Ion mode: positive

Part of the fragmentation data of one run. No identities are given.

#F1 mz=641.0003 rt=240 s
142.9355 / 32
255.0709 / 46
267.9895 / 34
278.1891 / 79
295.0117 / 35
306.9693 / 36
340.9107 / 43
463.4530 / 35
514.0789 / 40
524.0263 / 39
531.9114 / 35
562.3047 / 44
602.0212 / 35
641.0014 / 100

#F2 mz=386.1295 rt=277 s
115.9595 / 6
119.0875 / 7
152.9555 / 6
154.9411 / 6
202.0964 / 17
229.1113 / 21
230.1142 / 7
231.1231 / 18
295.0667 / 6
312.0894 / 10
316.0124 / 9
346.0764 / 7
384.2701 / 7
386.1302 / 100

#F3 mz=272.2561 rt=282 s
187.0850 / 56
192.9998 / 30
193.9781 / 54
201.0208 / 41
217.0008 / 41
219.0562 / 35
233.0102 / 37
248.0396 / 30
251.1643 / 65
254.2452 / 100
255.2480 / 61

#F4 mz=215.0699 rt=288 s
84.9952 / 11
100.9921 / 19
136.0755 / 11
137.0516 / 21
153.0683 / 11
173.9709 / 14
184.1082 / 49
192.0473 / 13
195.0610 / 10
204.0580 / 12
206.0673 / 29
212.1019 / 57
213.1087 / 13
215.0721 / 100

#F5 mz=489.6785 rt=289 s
184.1115 / 8
212.1063 / 6
240.0693 / 11
258.0804 / 10
268.0964 / 40
269.0988 / 8
280.0636 / 5
298.0748 / 5
314.0865 / 6
319.0974 / 14
328.1015 / 17
333.1128 / 40
342.1169 / 39
489.6782 / 100

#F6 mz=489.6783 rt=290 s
184.1121 / 4
212.1062 / 5
240.0694 / 8
258.0798 / 7
268.0962 / 29
269.1001 / 6
276.0895 / 5
314.0849 / 4
319.0960 / 12
328.1007 / 12
333.1125 / 32
342.1176 / 33
343.1201 / 4
489.6783 / 100

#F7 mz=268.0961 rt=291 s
128.0619 / 1
154.0653 / 1
157.0832 / 1
167.0757 / 1
168.0797 / 2
182.0992 / 1
183.1045 / 2
184.1106 / 25
185.1158 / 3
196.1098 / 2
212.1044 / 10
213.1123 / 3
249.7447 / 1
268.0972 / 100

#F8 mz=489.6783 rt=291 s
184.1135 / 5
240.0682 / 10
258.0827 / 8
268.0945 / 32
269.1024 / 6
276.0921 / 5
314.0911 / 9
319.0981 / 17
328.1015 / 12
333.1127 / 30
334.1135 / 8
342.1183 / 38
487.0541 / 5
489.6807 / 100

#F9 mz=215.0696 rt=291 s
84.9950 / 9
85.0655 / 10
112.9929 / 9
182.1046 / 9
184.1093 / 36
194.0373 / 10
195.0596 / 11
197.0629 / 15
197.1299 / 12
204.0592 / 17
206.0623 / 9
209.8782 / 10
212.1081 / 29
215.0703 / 100

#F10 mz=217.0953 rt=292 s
97.0579 / 10
125.0945 / 9
128.9843 / 12
150.9682 / 8
176.9279 / 11
181.1210 / 8
184.1105 / 49
186.0569 / 13
193.1296 / 10
197.0659 / 14
204.0741 / 28
206.0650 / 22
212.1077 / 15
215.0715 / 100

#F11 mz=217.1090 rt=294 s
105.9590 / 9
133.9266 / 9
140.9875 / 12
148.0828 / 10
161.0956 / 7
166.0667 / 7
170.9106 / 7
177.0417 / 9
182.0450 / 9
184.0797 / 12
184.1069 / 12
204.0645 / 23
206.0680 / 8
215.0703 / 100

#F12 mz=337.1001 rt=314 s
99.9860 / 5
142.1197 / 7
151.0004 / 6
167.0744 / 6
171.9609 / 7
246.9708 / 7
256.8900 / 9
263.0227 / 6
295.0451 / 6
317.0876 / 7
319.1917 / 7
335.1912 / 6
335.2213 / 6
337.1013 / 100

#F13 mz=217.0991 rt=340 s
127.0395 / 100
135.9216 / 39
166.0242 / 71
174.9909 / 54
175.9106 / 73
181.0534 / 59
192.9983 / 81

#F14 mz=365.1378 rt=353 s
99.9872 / 7
102.0187 / 7
128.0901 / 8
165.0536 / 11
177.1163 / 9
213.0310 / 8
229.9603 / 8
248.9602 / 7
251.0583 / 7
280.9279 / 7
299.1151 / 8
343.0324 / 11
357.1299 / 11
365.1362 / 100

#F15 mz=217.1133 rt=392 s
133.9674 / 96
151.9372 / 100
164.9984 / 88
171.0033 / 67
193.0002 / 71

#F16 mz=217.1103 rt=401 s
133.9261 / 72
151.9388 / 53
155.0891 / 78
174.9924 / 100
176.1373 / 69
192.9381 / 88
199.0984 / 59

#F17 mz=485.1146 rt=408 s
97.0618 / 5
115.0845 / 5
140.0759 / 4
167.0598 / 3
225.0596 / 6
226.0413 / 7
226.9401 / 6
263.0127 / 4
298.0855 / 7
308.9066 / 4
311.1394 / 5
373.0904 / 4
389.9937 / 4
485.1119 / 100

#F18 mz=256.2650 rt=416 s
85.0998 / 6
102.0900 / 7
139.0711 / 8
152.9743 / 11
177.0867 / 5
185.1299 / 10
197.1286 / 6
213.1481 / 12
229.1135 / 7
239.1662 / 8
250.0026 / 10
256.2640 / 100

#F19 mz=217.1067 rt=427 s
217.0790 / 10
217.1042 / 100

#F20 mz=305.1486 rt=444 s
112.0708 / 79
113.0991 / 48
173.0468 / 67
220.8912 / 55
225.0191 / 38
283.1978 / 100
303.1297 / 40

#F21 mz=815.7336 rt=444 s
124.9956 / 9
127.1128 / 9
184.0732 / 100
185.0732 / 10
186.0805 / 7
271.0924 / 5
331.0084 / 5
454.9664 / 5
494.2958 / 5
558.9254 / 5
575.0033 / 6
625.5250 / 6
628.5298 / 5
759.1000 / 5

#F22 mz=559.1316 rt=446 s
206.0582 / 4
223.0632 / 5
282.0466 / 3
300.0672 / 4
355.0685 / 6
356.0658 / 4
357.0633 / 9
371.0966 / 5
372.1050 / 9
373.0943 / 7
385.2313 / 3
408.3837 / 5
415.1138 / 3
559.1313 / 100

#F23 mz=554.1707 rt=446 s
208.0314 / 11
209.0169 / 10
223.0641 / 45
224.0674 / 11
225.0387 / 16
299.0607 / 19
355.0714 / 22
356.0753 / 18
357.0663 / 12
371.1015 / 100
372.0992 / 27
445.1171 / 12
550.6259 / 15
551.6378 / 17

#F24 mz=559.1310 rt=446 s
209.0304 / 4
223.0601 / 7
225.0586 / 3
267.2806 / 3
281.0514 / 3
283.0562 / 4
357.0755 / 8
357.1143 / 3
371.0983 / 4
372.1079 / 3
373.1001 / 9
374.0915 / 4
431.0869 / 4
559.1339 / 100

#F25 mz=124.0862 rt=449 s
113.9613 / 4
124.0861 / 100

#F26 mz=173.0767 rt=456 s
135.0451 / 12
155.9319 / 6
169.9536 / 5
173.0779 / 100

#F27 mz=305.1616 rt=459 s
135.0818 / 6
181.1133 / 7
272.2096 / 8
303.1906 / 7
305.1597 / 100

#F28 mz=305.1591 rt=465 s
84.9593 / 8
254.1521 / 8
258.2272 / 5
285.1908 / 8
286.9855 / 6
289.1422 / 7
294.0138 / 5
303.2267 / 5
305.1570 / 100

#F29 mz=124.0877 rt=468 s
107.0639 / 6
124.0872 / 100

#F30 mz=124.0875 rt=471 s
115.9792 / 3
124.0858 / 100

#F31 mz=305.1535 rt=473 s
91.0517 / 7
123.0418 / 7
201.1283 / 5
235.1354 / 5
265.1238 / 8
303.1446 / 12
303.1989 / 5
305.1563 / 100

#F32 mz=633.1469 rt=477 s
223.0658 / 9
266.9966 / 4
285.0576 / 5
300.0541 / 6
355.0710 / 8
357.0654 / 9
371.0996 / 6
372.1057 / 7
373.1005 / 8
374.1016 / 6
448.1413 / 5
453.4070 / 5
630.9467 / 4
633.1503 / 100

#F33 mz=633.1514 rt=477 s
191.0128 / 3
210.0226 / 3
223.0642 / 5
225.0686 / 3
356.0701 / 5
357.0668 / 8
371.1018 / 3
372.1022 / 6
373.1029 / 3
374.0985 / 3
375.0899 / 3
446.1066 / 4
447.1266 / 5
633.1497 / 100

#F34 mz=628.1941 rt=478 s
207.0342 / 23
223.0599 / 37
224.0667 / 23
225.0423 / 40
281.0544 / 28
285.0056 / 29
299.0636 / 35
355.0672 / 83
357.0684 / 21
371.1025 / 100
372.1043 / 27
373.1003 / 29
429.0950 / 22
625.0337 / 24

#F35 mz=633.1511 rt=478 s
223.0641 / 9
224.0841 / 4
281.0423 / 4
287.0132 / 4
357.0698 / 7
358.0586 / 6
371.1098 / 5
372.0971 / 7
373.0971 / 9
374.1033 / 4
445.1215 / 4
613.4429 / 5
629.4462 / 4
633.1498 / 100

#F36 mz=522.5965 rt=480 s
97.0632 / 7
163.1230 / 7
205.1589 / 12
300.0517 / 8
322.9758 / 7
371.1528 / 9
416.7638 / 8
433.0485 / 8
445.2999 / 7
467.1278 / 8
503.4043 / 8
519.3453 / 9
519.4087 / 8
522.5911 / 100

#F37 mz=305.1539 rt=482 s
95.0805 / 4
172.0222 / 5
191.0302 / 5
223.1274 / 4
280.8416 / 5
288.1946 / 3
300.7381 / 3
305.1562 / 100

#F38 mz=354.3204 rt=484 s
77.0042 / 8
95.0183 / 8
99.0620 / 9
111.0044 / 8
117.0765 / 16
135.0856 / 8
179.1712 / 8
217.9046 / 8
295.2793 / 11
313.2930 / 41
314.7961 / 9
331.3022 / 100
332.3040 / 43
354.3204 / 44

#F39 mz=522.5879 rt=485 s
85.1030 / 38
139.0709 / 53
209.0829 / 36
270.3108 / 42
285.8075 / 44
311.3203 / 44
347.1775 / 51
445.3265 / 36
462.8195 / 69
495.2483 / 51
496.8414 / 42
519.4109 / 42
520.3437 / 100

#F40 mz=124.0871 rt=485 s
123.0923 / 11
124.0389 / 5
124.0645 / 13
124.0871 / 100

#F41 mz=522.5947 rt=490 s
123.1081 / 11
167.0939 / 6
190.9032 / 6
195.1507 / 5
212.1925 / 8
289.1030 / 7
302.0602 / 6
307.1113 / 6
339.3077 / 5
340.7866 / 7
387.1725 / 6
403.1387 / 5
520.4464 / 7
522.5907 / 100

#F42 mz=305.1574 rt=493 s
80.9487 / 3
113.0638 / 4
175.1504 / 4
180.0363 / 3
187.0597 / 4
200.8590 / 3
256.8782 / 3
277.1705 / 5
285.2132 / 4
303.1389 / 4
305.1603 / 100

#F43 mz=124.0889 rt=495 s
101.9523 / 1
112.0327 / 2
124.0865 / 100

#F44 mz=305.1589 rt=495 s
162.9998 / 6
239.8829 / 6
262.8361 / 5
287.1711 / 6
289.1746 / 8
303.1529 / 11
305.1584 / 100

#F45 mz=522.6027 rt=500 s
173.0404 / 4
187.0368 / 4
215.0334 / 5
228.9801 / 5
281.9794 / 4
313.2758 / 4
352.9559 / 4
354.1332 / 5
383.0027 / 4
446.7114 / 6
482.2894 / 11
490.7617 / 4
520.5659 / 5
522.5980 / 100

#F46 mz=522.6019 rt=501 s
124.0432 / 65
261.1365 / 100
283.1166 / 96
297.1733 / 85
338.1665 / 73
376.8004 / 73
381.2596 / 73
416.8070 / 85
433.3683 / 73
459.2840 / 73
460.3151 / 81
479.3299 / 85
487.3895 / 69
520.2023 / 73

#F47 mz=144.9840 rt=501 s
99.0475 / 6
114.9667 / 5
121.9374 / 4
121.9648 / 100
122.9645 / 4
123.9637 / 12
131.9374 / 5
131.9606 / 57
133.9543 / 6
144.9810 / 31

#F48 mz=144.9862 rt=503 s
84.0425 / 2
86.0377 / 4
121.9652 / 100
123.9679 / 3
130.0282 / 3
131.9611 / 34
132.9614 / 3
133.8977 / 3
133.9599 / 8

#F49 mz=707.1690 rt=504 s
111.0827 / 7
171.1086 / 7
181.0890 / 9
203.0550 / 9
292.3049 / 8
299.0865 / 12
343.0177 / 12
346.1293 / 7
355.0532 / 8
373.1039 / 13
385.1653 / 7
431.0834 / 9
462.7304 / 7
707.1696 / 100

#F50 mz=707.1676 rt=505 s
225.0412 / 5
281.0507 / 3
293.1310 / 3
315.1786 / 3
355.0753 / 10
356.0801 / 4
357.0659 / 4
371.1102 / 3
373.0994 / 8
430.0920 / 4
445.1151 / 3
447.1173 / 9
448.1308 / 4
707.1697 / 100

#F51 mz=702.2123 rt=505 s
208.0312 / 18
223.0632 / 30
225.0447 / 27
281.0501 / 28
298.0841 / 19
299.0615 / 16
355.0667 / 94
356.0717 / 49
359.0230 / 16
371.1020 / 100
372.1019 / 31
429.0925 / 25
445.1209 / 33
447.1214 / 24

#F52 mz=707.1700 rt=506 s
123.0421 / 6
209.0188 / 5
224.0575 / 5
281.0486 / 8
282.0501 / 5
297.0803 / 9
339.0945 / 4
355.0786 / 5
356.0645 / 6
371.1043 / 5
373.0951 / 12
400.7584 / 4
480.1304 / 6
707.1677 / 100

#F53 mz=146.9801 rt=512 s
123.9321 / 6
123.9639 / 100
131.9618 / 5
133.9587 / 51
139.9832 / 5
146.9818 / 14

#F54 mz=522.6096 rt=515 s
80.9474 / 55
90.9783 / 38
181.1031 / 45
190.8992 / 100
223.0809 / 53
242.8392 / 57
270.3163 / 53
280.1752 / 51
343.1813 / 49
355.1304 / 40
360.1776 / 47
372.8002 / 100
442.7948 / 53
482.2631 / 43

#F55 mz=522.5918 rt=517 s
85.0982 / 4
99.1163 / 5
115.0787 / 5
168.9272 / 6
169.0743 / 4
190.8976 / 8
191.0716 / 5
251.0453 / 4
251.1175 / 4
259.2529 / 6
359.0372 / 4
455.7368 / 4
503.2131 / 5
522.5954 / 100

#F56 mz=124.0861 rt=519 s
83.0604 / 6
84.0654 / 1
105.9531 / 1
107.0531 / 1
121.9647 / 1
124.0868 / 100

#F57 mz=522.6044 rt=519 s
95.0436 / 4
164.1417 / 4
178.9010 / 3
190.9006 / 13
211.8605 / 3
298.2301 / 4
299.3492 / 6
311.1918 / 3
342.7802 / 5
506.4541 / 3
518.3014 / 3
519.4113 / 3
520.5780 / 3
522.5972 / 100

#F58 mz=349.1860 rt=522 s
248.1092 / 5
277.1497 / 7
289.1639 / 5
290.9801 / 7
347.1694 / 10
347.2579 / 6
349.1830 / 100

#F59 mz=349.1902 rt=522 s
99.0433 / 50
110.0593 / 86
133.0739 / 97
296.9925 / 50
320.1249 / 56
333.3074 / 58
347.0650 / 44
347.2045 / 44
347.3911 / 100

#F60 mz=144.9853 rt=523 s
80.9357 / 3
121.9656 / 100
122.0726 / 2
122.9685 / 2
123.9695 / 4
131.9613 / 69
133.9609 / 2
144.9814 / 60

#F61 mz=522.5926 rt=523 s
125.0828 / 3
160.9799 / 3
190.9019 / 3
218.1012 / 2
231.0681 / 3
298.3273 / 6
352.1427 / 2
416.6922 / 5
426.3235 / 3
431.2573 / 2
445.0146 / 2
471.7062 / 3
519.3370 / 3
522.5966 / 100

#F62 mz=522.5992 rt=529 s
189.9406 / 4
190.8990 / 6
207.1323 / 4
216.0603 / 4
225.1115 / 5
235.1047 / 4
271.3114 / 4
290.8232 / 5
292.8185 / 4
310.9354 / 4
383.0105 / 4
416.0435 / 4
456.2334 / 4
522.5972 / 100

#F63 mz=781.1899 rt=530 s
184.0656 / 5
224.0676 / 5
282.0500 / 6
298.0933 / 9
300.0613 / 6
355.0700 / 13
360.0190 / 5
371.0730 / 6
372.0988 / 9
373.1024 / 8
430.0863 / 5
445.1159 / 5
446.1222 / 6
781.1884 / 100

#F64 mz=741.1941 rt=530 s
149.0437 / 36
167.0351 / 14
225.0467 / 15
239.0967 / 25
265.0223 / 15
281.0498 / 33
282.0461 / 20
299.0609 / 100
300.0639 / 38
341.0247 / 18
359.0287 / 29
430.0942 / 16
503.1119 / 33
504.0992 / 21

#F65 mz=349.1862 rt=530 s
101.0552 / 5
123.0390 / 4
173.1326 / 6
185.0794 / 7
207.0598 / 7
232.0639 / 5
233.1341 / 5
236.1111 / 8
269.2004 / 8
307.0985 / 5
316.1177 / 5
347.1860 / 10
347.3147 / 6
349.1856 / 100

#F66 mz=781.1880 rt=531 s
207.0406 / 8
298.0811 / 5
300.0624 / 6
341.0181 / 4
343.0184 / 5
356.0718 / 7
357.0731 / 5
371.0997 / 16
372.1069 / 11
373.0905 / 8
430.0960 / 5
445.1197 / 6
447.1255 / 5
781.1879 / 100

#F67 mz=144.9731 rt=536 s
86.0589 / 3
103.9572 / 2
121.9413 / 3
121.9662 / 100
123.9626 / 6
131.9610 / 65
132.9660 / 2

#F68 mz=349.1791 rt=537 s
121.1032 / 41
194.1568 / 33
219.9708 / 39
234.8625 / 41
252.9630 / 62
303.8320 / 46
347.1852 / 100

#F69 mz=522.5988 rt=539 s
141.1667 / 5
148.9498 / 5
168.9175 / 4
184.0873 / 5
185.1590 / 5
188.9065 / 4
190.9017 / 7
218.1113 / 5
355.1985 / 5
356.8078 / 5
461.3240 / 5
475.8285 / 4
507.5152 / 4
522.5983 / 100

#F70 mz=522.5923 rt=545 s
118.9685 / 3
175.0941 / 5
177.0893 / 3
187.9844 / 3
190.9036 / 7
223.0673 / 4
259.1087 / 5
321.1305 / 3
325.1389 / 3
363.1358 / 3
381.1465 / 3
395.1581 / 3
519.3280 / 3
522.5985 / 100

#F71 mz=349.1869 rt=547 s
98.9829 / 4
151.0912 / 11
290.1907 / 6
291.1572 / 4
303.8371 / 7
347.1652 / 6
347.2622 / 5
349.1880 / 100

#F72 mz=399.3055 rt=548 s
115.9638 / 17
117.9742 / 7
121.0792 / 6
140.0625 / 8
148.9618 / 6
201.0833 / 6
263.9450 / 5
328.9131 / 6
331.9613 / 6
334.9592 / 6
339.0052 / 7
378.9933 / 8
387.0117 / 6
399.3088 / 100

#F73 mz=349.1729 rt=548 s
111.0402 / 81
173.9983 / 88
191.0707 / 62
232.9866 / 77
347.1141 / 65
347.1779 / 100

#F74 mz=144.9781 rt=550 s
85.0764 / 3
121.9663 / 100
123.9618 / 5
131.9605 / 51
144.9813 / 48

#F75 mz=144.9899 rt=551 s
117.9754 / 1
121.9661 / 100
122.9716 / 3
123.9634 / 6
124.0008 / 2
131.9612 / 60
132.9642 / 4
133.9569 / 2

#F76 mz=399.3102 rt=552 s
101.0951 / 6
119.9585 / 8
130.1024 / 7
227.1234 / 6
229.9115 / 6
247.9581 / 6
254.9365 / 6
358.9948 / 6
367.9986 / 10
368.0439 / 9
378.0009 / 10
397.1883 / 13
397.2891 / 9
399.3082 / 100

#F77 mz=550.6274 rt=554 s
125.0967 / 7
190.9777 / 8
216.0896 / 6
217.0971 / 6
237.1562 / 7
251.0822 / 9
261.1424 / 8
324.1431 / 7
525.9995 / 6
547.3784 / 22
548.0414 / 11
548.3992 / 7
549.0407 / 10
550.6343 / 100

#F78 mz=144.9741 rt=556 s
92.9336 / 2
103.9543 / 4
121.9659 / 100
122.9676 / 3
123.9450 / 3
123.9630 / 5
131.9607 / 56
133.9568 / 3

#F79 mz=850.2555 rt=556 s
207.0367 / 11
223.0626 / 20
266.9914 / 15
281.0474 / 16
297.0844 / 11
300.1023 / 11
355.0713 / 46
356.0723 / 34
357.0765 / 12
371.1011 / 100
372.1080 / 24
445.1175 / 43
446.1237 / 11
816.1191 / 12

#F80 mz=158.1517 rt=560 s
90.9781 / 13
102.1308 / 5
115.9615 / 10
135.9723 / 7
141.0895 / 6
142.9743 / 8
158.1547 / 100

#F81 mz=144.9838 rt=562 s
86.1027 / 6
105.9544 / 5
121.9652 / 100
128.0750 / 4
131.9621 / 66
132.9586 / 2
132.9814 / 3
133.9536 / 4

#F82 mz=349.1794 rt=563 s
135.0841 / 8
139.0650 / 5
178.9899 / 6
192.0757 / 6
219.2089 / 4
255.1386 / 7
311.2116 / 5
347.1923 / 4
349.1831 / 100

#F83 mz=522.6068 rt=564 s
173.0434 / 31
188.8990 / 29
190.8782 / 33
190.8986 / 100
221.1060 / 26
242.2041 / 41
296.3290 / 31
309.1286 / 29
347.1739 / 57
355.1594 / 44
358.8481 / 46
366.9453 / 27
407.3387 / 43
460.3489 / 43

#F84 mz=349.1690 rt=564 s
89.0586 / 54
159.0677 / 31
161.0964 / 39
210.1182 / 42
212.9292 / 44
235.1302 / 47
293.1342 / 27
295.1241 / 29
295.1493 / 36
311.1151 / 31
347.1672 / 100
347.2581 / 31

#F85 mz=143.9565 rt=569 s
92.9502 / 4
104.9585 / 2
116.9694 / 2
121.9655 / 100
131.9597 / 49
132.9604 / 2
133.9586 / 3

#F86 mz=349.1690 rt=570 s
107.0848 / 57
130.0610 / 48
134.0984 / 63
229.1569 / 83
238.1095 / 50
265.8935 / 68
266.9759 / 48
288.1769 / 52
293.1985 / 77
318.1216 / 48
329.1271 / 42
347.1724 / 100
347.2510 / 83
347.3067 / 65

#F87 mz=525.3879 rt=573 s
165.1577 / 6
190.9021 / 27
191.9029 / 6
228.1779 / 6
357.1589 / 9
361.0436 / 6
378.1023 / 6
379.9415 / 7
396.3681 / 6
397.1736 / 6
522.5458 / 9
522.5980 / 100
523.5973 / 48
525.3887 / 32

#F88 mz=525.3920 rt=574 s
80.9459 / 5
137.0553 / 5
190.9003 / 29
217.0935 / 5
221.0722 / 9
296.1332 / 5
305.1335 / 5
337.0137 / 6
346.7845 / 5
480.1641 / 6
522.0466 / 6
522.6003 / 100
523.5972 / 57
525.3956 / 44

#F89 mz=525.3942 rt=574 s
123.0415 / 4
190.9016 / 22
195.1060 / 5
217.1031 / 4
231.0616 / 4
311.1310 / 5
356.9466 / 6
359.2068 / 4
365.1309 / 5
522.5380 / 6
522.5983 / 100
523.4340 / 5
523.6010 / 26
525.3954 / 16

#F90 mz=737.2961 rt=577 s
117.0886 / 5
141.0922 / 5
168.0474 / 4
242.8443 / 4
356.0770 / 5
369.3913 / 4
400.0427 / 5
471.2179 / 5
569.3288 / 9
569.3788 / 100
570.3778 / 35
571.3914 / 15
584.3878 / 4
735.3040 / 7

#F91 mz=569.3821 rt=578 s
117.9608 / 17
125.0005 / 10
137.0561 / 12
151.9448 / 9
181.0824 / 8
193.1246 / 10
227.9480 / 8
286.1339 / 12
298.3105 / 10
327.1973 / 12
330.9813 / 8
332.9811 / 8
526.9847 / 8
569.3767 / 100
